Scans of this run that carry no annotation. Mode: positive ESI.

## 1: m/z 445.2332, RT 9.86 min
strong (>30%): 443.3407 445.2322
medium (5-30%): 179.0695 277.0347 316.1001 389.1660 390.1673 443.2529
weak (<5%): 426.3268

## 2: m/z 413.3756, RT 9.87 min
strong (>30%): 413.3714
medium (5-30%): 93.0750 97.0507 97.0690 109.0700 117.8789 121.0942 135.1019 157.0792 163.1022 163.1470 223.1386 345.2115 394.2270 395.3706 411.3168 411.3560
weak (<5%): 173.1262 174.1235 175.0635 330.3416 373.9688

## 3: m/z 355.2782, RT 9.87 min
strong (>30%): 355.2811
medium (5-30%): 240.0711 353.2278
weak (<5%): 222.0692

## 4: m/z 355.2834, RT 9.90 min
strong (>30%): 355.2831
medium (5-30%): 183.0992 198.1341 216.0711 217.0877 338.3342 353.2296
weak (<5%): 289.1861

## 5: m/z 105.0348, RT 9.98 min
strong (>30%): 105.0343
medium (5-30%): 86.9405

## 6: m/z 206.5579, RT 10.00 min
strong (>30%): 105.0340 162.0077
medium (5-30%): 84.9560 102.9656 105.0097 106.0295 125.9823 132.9191 143.8405 143.9897 160.9317 166.9931 179.0044 182.9746 200.9849 201.0183 205.0452

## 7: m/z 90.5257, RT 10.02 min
strong (>30%): 87.0037
medium (5-30%): 87.5537

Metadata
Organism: Homo sapiens
MS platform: maXis
Clinical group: deceased
Treatment: decomposition of donor body outdoors
Method: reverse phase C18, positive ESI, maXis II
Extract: 80% methanol
Material: skin swab
Study: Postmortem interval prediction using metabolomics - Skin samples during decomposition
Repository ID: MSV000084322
